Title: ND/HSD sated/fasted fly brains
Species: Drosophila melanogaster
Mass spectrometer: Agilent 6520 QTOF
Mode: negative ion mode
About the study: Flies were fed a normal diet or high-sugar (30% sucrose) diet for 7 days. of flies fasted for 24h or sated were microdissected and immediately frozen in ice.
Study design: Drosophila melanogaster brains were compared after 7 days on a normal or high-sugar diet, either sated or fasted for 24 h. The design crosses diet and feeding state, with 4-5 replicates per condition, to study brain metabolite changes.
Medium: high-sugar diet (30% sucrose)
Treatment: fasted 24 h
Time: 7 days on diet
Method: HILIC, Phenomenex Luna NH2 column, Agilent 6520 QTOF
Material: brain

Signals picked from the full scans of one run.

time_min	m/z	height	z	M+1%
12.01	284.773	1.1e3	-	-
12.03	680.501	1.3e3	-	-
12.03	697.969	9.8e2	-	-
12.03	516.611	9.7e2	-	-
12.03	508.626	9.2e2	-	-
12.03	275.934	8.9e2	-	-
12.03	436.891	6.3e2	-	-
12.04	854.378	8.5e2	-	-
12.04	392.960	7.2e2	-	-
12.08	492.681	1.7e3	-	-
12.08	434.719	1.3e3	-	-
12.08	372.770	1.3e3	-	-
12.08	248.836	1.2e3	-	-
12.08	318.803	1.2e3	-	-
12.08	606.595	1.0e3	-	-
12.08	426.704	8.9e2	-	-
12.08	260.846	8.8e2	-	-
12.09	146.983	1.7e3	-	-
12.09	200.889	1.5e3	-	-
12.09	538.687	1.4e3	-	-
12.09	1034.990	1.1e3	-	-
12.09	430.730	1.1e3	-	-
12.09	520.726	9.8e2	-	-
12.09	416.757	6.4e2	-	-
12.11	238.887	1.9e3	-	-
12.11	298.842	1.6e3	-	-
12.11	364.813	1.5e3	-	-
12.11	364.892	1.4e3	-	-
12.11	296.927	1.1e3	-	-
12.13	240.881	1.3e3	-	-
12.13	282.891	1.3e3	-	-
12.13	402.808	1.0e3	-	-
12.13	148.980	9.1e2	-	-
12.13	338.857	8.8e2	-	-
12.13	446.897	7.7e2	-	-
12.13	89.024	7.6e2	-	-
12.13	274.879	7.0e2	-	-
12.14	306.854	1.6e3	-	-
12.14	362.896	1.6e3	-	-
12.14	420.773	9.1e2	-	-
12.14	470.942	9.0e2	-	-
12.14	502.778	7.3e2	-	-
12.14	340.928	6.9e2	-	-
12.14	232.997	6.8e2	-	-
12.16	412.814	1.1e3	-	-
12.16	346.846	1.1e3	-	-
12.16	322.968	1.1e3	-	-
12.16	526.741	1.0e3	-	-
12.16	264.925	8.8e2	-	-
12.16	528.740	8.7e2	-	-
12.16	282.973	7.6e2	-	-
12.16	697.961	7.2e2	-	-
12.16	444.823	6.6e2	-	-
12.18	194.941	1.1e3	-	-
12.18	364.971	9.3e2	-	-
12.18	508.779	8.5e2	-	-
12.18	392.857	8.1e2	-	-
12.18	275.010	7.7e2	-	-
12.18	329.989	7.4e2	-	-
12.19	469.025	2.0e3	-	-
12.19	410.900	1.6e3	-	-
12.19	143.022	1.4e3	-	-
12.19	508.940	1.1e3	-	-
12.19	492.903	1.1e3	-	-
12.19	402.901	1.0e3	-	-
12.19	402.814	1.0e3	-	-
12.19	368.893	9.9e2	-	-
12.19	444.812	7.8e2	-	-
12.19	484.976	7.4e2	-	-
12.19	336.956	7.3e2	-	-
12.19	420.852	6.6e2	-	-
12.21	426.940	1.7e3	-	-
12.21	280.896	1.7e3	-	-
12.21	386.853	1.6e3	-	-
12.21	344.852	1.4e3	-	-
12.21	444.978	1.3e3	-	-
12.21	338.931	1.2e3	-	-
12.21	526.980	7.8e2	-	-
12.21	404.972	7.4e2	-	-
12.21	510.779	6.7e2	-	-
12.23	198.893	1.6e3	-	-
12.23	550.944	1.0e3	-	-
12.23	518.782	7.9e2	-	-
12.23	526.900	7.8e2	-	-
12.23	296.850	7.7e2	-	-
12.23	404.890	7.5e2	-	-
12.23	254.901	6.8e2	-	-
12.24	388.939	1.2e3	-	-
12.24	509.014	1.2e3	-	-
12.24	444.899	1.1e3	-	-
12.24	551.026	9.6e2	-	-
12.24	420.936	9.2e2	-	-
12.24	336.898	9.2e2	-	-
12.24	614.980	6.7e2	-	-
12.26	468.942	1.8e3	-	-
12.26	468.782	1.0e3	-	-
12.26	420.929	7.7e2	-	-
12.26	558.776	7.0e2	-	-
12.28	402.978	1.7e3	-	-
12.28	574.990	1.4e3	-	-
12.28	516.789	1.0e3	-	-
12.28	298.847	8.9e2	-	-
12.28	364.888	8.3e2	-	-
12.29	410.821	1.6e3	-	-
12.29	306.936	1.5e3	-	-
12.29	127.001	1.3e3	-	-
12.29	248.896	1.0e3	-	-
12.29	422.989	8.4e2	-	-
12.29	474.939	8.1e2	-	-
12.29	470.782	7.7e2	-	-
12.29	428.933	7.6e2	-	-
12.31	516.950	1.3e3	-	-
12.31	228.930	1.2e3	-	-
12.31	412.819	1.1e3	-	-
12.31	224.933	1.0e3	-	-
12.31	334.896	9.8e2	-	-
12.31	404.808	9.7e2	-	-
12.31	388.027	9.5e2	-	-
12.31	256.923	9.3e2	-	-
12.31	470.934	7.7e2	-	-
12.31	564.778	7.5e2	-	-
12.31	396.968	7.2e2	-	-
12.33	230.922	9.1e2	-	-
12.33	486.893	7.8e2	-	-
12.34	338.925	1.0e3	-	-
12.34	183.004	9.2e2	-	-
12.34	227.201	8.8e2	-	-
12.34	498.816	7.9e2	-	-
12.34	466.792	6.4e2	-	-
12.36	286.897	1.7e3	-	-
12.36	174.920	8.3e2	-	-
12.38	328.900	1.8e3	-	-
12.38	340.991	1.5e3	-	-
12.38	344.854	1.1e3	-	-
12.38	458.828	9.6e2	-	-
12.38	444.893	7.4e2	-	-
12.39	180.929	1.4e3	-	-
12.39	450.821	1.0e3	-	-
12.39	320.900	9.4e2	-	-
12.39	458.904	8.0e2	-	-
12.39	570.796	7.5e2	-	-
12.39	137.035	7.4e2	-	-
12.39	420.781	7.3e2	-	-
12.39	362.822	6.8e2	-	-
12.39	462.776	6.4e2	-	-
12.41	156.956	1.1e3	-	-
12.41	518.785	8.0e2	-	-
12.41	466.954	7.4e2	-	-
12.41	562.794	7.0e2	-	-
12.43	238.960	1.1e3	-	-
12.43	556.786	9.1e2	-	-
12.43	546.832	8.3e2	-	-
12.43	412.901	7.2e2	-	-
12.43	364.896	6.6e2	-	-
12.44	198.897	9.3e2	-	-
12.46	426.947	1.7e3	-	-
12.46	532.977	1.6e3	-	-
12.46	346.927	8.4e2	-	-
12.48	340.985	1.5e3	-	-
12.48	288.892	8.1e2	-	-
12.48	484.975	7.2e2	-	-
12.49	292.895	8.3e2	-	-
12.49	358.885	6.7e2	-	-
12.51	320.903	7.8e2	-	-
12.53	230.918	1.0e3	-	-
12.53	458.825	9.6e2	-	-
12.53	256.921	8.0e2	-	-
12.53	60.018	7.3e2	-	-
12.54	392.934	1.5e3	-	-
12.54	176.044	1.3e3	-	-
12.54	434.863	1.2e3	-	-
12.54	346.020	7.8e2	-	-
12.54	512.823	7.1e2	-	-
12.54	564.791	7.0e2	-	-
12.56	180.941	1.3e3	-	-
12.56	392.856	1.2e3	-	-
12.56	336.958	8.2e2	-	-
12.56	247.983	7.7e2	-	-
12.56	330.992	7.3e2	-	-
12.56	408.831	6.7e2	-	-
12.58	354.858	1.5e3	-	-
12.58	208.933	6.7e2	-	-
12.59	306.932	9.5e2	-	-
12.59	411.987	8.2e2	-	-
12.61	99.007	1.3e3	-	-
12.63	177.983	1.4e3	-	-
12.63	329.985	1.1e3	-	-
12.63	462.927	7.0e2	-	-
12.63	292.901	6.6e2	-	-
12.64	262.940	1.5e3	-	-
12.64	178.984	6.8e2	-	-
12.66	258.985	1.6e3	-	-
12.66	344.950	1.6e3	-	-
12.68	506.830	1.0e3	-	-
12.68	594.788	7.0e2	-	-
12.68	466.950	6.6e2	-	-
12.68	562.809	6.4e2	-	-
12.69	94.981	1.8e3	-	-
12.69	384.950	1.2e3	-	-
12.69	534.811	9.4e2	-	-
12.69	358.887	8.3e2	-	-
12.69	288.967	7.0e2	-	-
12.69	556.795	6.8e2	-	-
12.69	258.921	6.7e2	-	-
12.71	302.948	1.4e3	-	-
12.71	180.943	1.1e3	-	-
12.71	254.905	7.4e2	-	-
12.71	386.845	7.1e2	-	-
12.73	456.839	9.9e2	-	-
12.73	458.833	8.2e2	-	-
12.73	158.952	6.6e2	-	-
12.74	310.927	1.7e3	-	-
12.74	340.990	1.1e3	-	-
12.74	408.911	6.6e2	-	-
12.74	428.850	6.5e2	-	-
12.76	376.904	1.4e3	-	-
12.76	450.833	9.2e2	-	-
12.78	283.262	8.1e2	-	-
12.81	344.862	1.2e3	-	-
12.81	512.830	8.1e2	-	-
12.83	562.799	9.7e2	-	-
12.83	408.835	6.9e2	-	-
12.83	428.841	6.4e2	-	-
12.84	339.040	6.6e2	-	-
12.86	456.834	1.1e3	-	-
12.86	440.867	1.1e3	-	-
12.86	185.021	9.6e2	-	-
12.86	288.893	7.5e2	-	-
12.86	220.946	6.9e2	-	-
12.88	286.900	1.7e3	-	-
12.88	248.970	1.4e3	-	-
12.88	235.183	8.3e2	-	-
12.88	124.962	7.2e2	-	-
12.88	288.899	6.6e2	-	-
12.89	262.944	1.5e3	-	-
12.89	434.856	1.3e3	-	-
12.89	556.797	7.1e2	-	-
12.91	164.970	1.3e3	-	-
12.91	360.988	7.5e2	-	-
12.93	400.867	2.0e3	-	-
12.93	416.840	1.0e3	-	-
12.93	594.778	7.4e2	-	-
12.94	392.931	8.7e2	-	-
12.94	392.861	7.3e2	-	-
12.96	340.986	9.9e2	-	-
12.98	178.981	1.1e3	-	-
12.98	180.946	1.0e3	-	-
12.99	238.956	1.2e3	-	-
12.99	173.955	1.2e3	-	-
12.99	314.918	8.8e2	-	-
13.01	310.930	1.5e3	-	-
13.03	230.925	1.6e3	-	-
13.03	358.934	9.6e2	-	-
13.04	288.894	7.7e2	-	-
13.04	326.908	7.3e2	-	-
13.08	244.907	1.3e3	-	-
13.08	344.866	1.0e3	-	-
13.08	416.847	1.0e3	-	-
13.08	983.999	9.0e2	-	-
13.09	450.833	6.8e2	-	-
13.09	162.964	6.8e2	-	-
13.11	362.973	6.9e2	-	-
13.13	336.958	8.5e2	-	-
13.14	336.904	1.1e3	-	-
13.16	174.953	1.3e3	-	-
13.16	214.937	9.6e2	-	-
13.16	450.828	7.1e2	-	-
13.18	314.914	7.0e2	-	-
13.19	350.867	1.3e3	-	-
13.19	156.986	1.1e3	-	-
13.19	183.003	9.2e2	-	-
13.21	310.879	1.9e3	-	-
13.21	230.922	1.1e3	-	-
13.21	320.905	6.4e2	-	-
13.21	129.092	6.4e2	-	-
13.23	180.941	1.1e3	-	-
13.23	238.900	8.7e2	-	-
13.23	304.938	7.0e2	-	-
13.23	366.845	6.6e2	-	-
13.23	198.909	6.6e2	-	-
13.24	174.950	1.1e3	-	-
13.24	227.201	9.2e2	-	-
13.24	140.939	7.9e2	-	-
13.24	257.045	7.5e2	-	-
13.26	262.949	1.4e3	-	-
13.26	983.999	8.6e2	-	-
13.28	162.960	7.7e2	-	-
13.29	288.900	7.5e2	-	-
13.31	270.937	2.0e3	-	-
13.31	286.905	1.7e3	-	-
13.31	354.860	7.2e2	-	-
13.34	233.043	7.9e2	-	-
13.34	358.885	7.5e2	-	-
13.34	958.969	6.4e2	-	-
13.36	285.098	7.1e2	-	-
13.36	354.855	6.7e2	-	-
13.38	352.933	6.5e2	-	-
13.39	220.941	7.6e2	-	-
13.39	192.956	6.9e2	-	-
13.44	416.840	8.6e2	-	-
13.44	314.919	6.9e2	-	-
13.46	336.901	9.6e2	-	-
13.46	176.046	9.2e2	-	-
13.46	222.927	8.6e2	-	-
13.46	344.951	6.6e2	-	-
13.48	220.890	8.2e2	-	-
13.48	352.939	7.8e2	-	-
13.49	254.905	1.1e3	-	-
13.53	162.961	6.7e2	-	-
13.54	152.938	9.5e2	-	-
13.54	227.203	6.5e2	-	-
13.56	244.905	1.2e3	-	-
13.56	314.925	7.3e2	-	-
13.58	158.950	9.3e2	-	-
13.58	199.171	6.4e2	-	-
13.58	301.046	6.4e2	-	-
13.59	193.054	7.9e2	-	-
13.61	98.952	2.0e3	-	-
13.61	247.046	9.4e2	-	-
13.63	134.972	1.9e3	-	-
13.63	176.928	1.6e3	-	-
13.63	222.931	9.7e2	-	-
13.63	164.966	8.7e2	-	-
13.63	115.076	8.1e2	-	-
13.63	124.963	7.5e2	-	-
13.63	198.909	6.5e2	-	-
13.66	247.041	9.8e2	-	-
13.66	233.047	8.6e2	-	-
13.66	328.984	6.6e2	-	-
13.66	180.944	6.4e2	-	-
13.68	248.972	2.0e3	-	-
13.68	204.968	1.3e3	-	-
13.68	301.051	7.5e2	-	-
13.69	178.059	9.5e2	-	-
13.71	310.884	1.5e3	-	-
13.71	270.933	1.1e3	-	-
13.71	233.051	7.9e2	-	-
13.73	132.936	1.2e3	-	-
13.73	238.900	1.1e3	-	-
13.74	214.931	1.2e3	-	-
13.74	255.106	1.2e3	-	-
13.74	216.922	8.1e2	-	-
13.74	285.100	6.9e2	-	-
13.74	186.973	6.6e2	-	-
13.76	288.905	6.3e2	-	-
13.78	302.146	1.3e3	-	-
13.79	254.903	1.2e3	-	-
13.79	983.991	7.7e2	-	-
13.79	235.182	6.7e2	-	-
13.81	270.882	6.8e2	-	-
13.83	191.054	7.5e2	-	-
13.89	181.007	6.8e2	-	-
13.89	216.923	6.8e2	-	-
13.91	350.870	6.3e2	-	-
13.94	156.985	8.1e2	-	-
13.99	993.000	1.0e3	2	104
13.99	233.048	7.2e2	-	-
14.01	1034.991	7.9e2	-	-
14.03	276.939	8.9e2	-	-
14.04	171.139	1.1e3	-	-
14.04	193.053	7.6e2	-	-
14.06	198.962	1.1e3	-	-
14.06	984.001	9.9e2	1	38
14.08	195.084	2.0e3	-	-
14.08	292.890	1.4e3	-	-
14.08	1001.476	7.6e2	1	46
14.11	989.976	1.6e3	2	93
14.11	156.987	9.9e2	-	-
14.13	220.887	1.2e3	-	-
14.14	310.891	1.1e3	-	-
14.14	977.975	7.2e2	2	115
14.14	235.180	7.1e2	-	-
14.14	997.967	6.9e2	-	-
14.16	254.904	1.1e3	-	-
14.16	276.942	7.3e2	-	-
14.16	249.032	6.4e2	-	-
14.19	292.895	1.5e3	-	-
14.19	288.910	6.8e2	-	-
14.21	988.486	7.2e2	-	-
14.23	174.106	9.7e2	-	-
14.23	270.928	8.2e2	-	-
14.24	336.902	1.2e3	-	-
14.24	983.975	1.1e3	-	-
14.24	984.457	6.7e2	-	-
14.26	986.968	1.1e3	2	92
14.26	208.933	8.5e2	-	-
14.28	966.477	2.0e3	-	-
14.28	975.959	1.6e3	2	95
14.28	230.915	6.3e2	-	-
14.29	211.060	7.9e2	-	-
14.31	195.085	1.9e3	-	-
14.31	210.917	1.3e3	-	-
14.33	154.061	9.4e2	-	-
14.33	270.883	8.5e2	-	-
14.33	233.047	6.9e2	-	-
14.34	254.903	8.6e2	-	-
14.36	156.987	1.2e3	-	-
14.36	1030.011	1.2e3	-	-
14.36	152.938	8.0e2	-	-
14.36	973.974	7.0e2	1	74
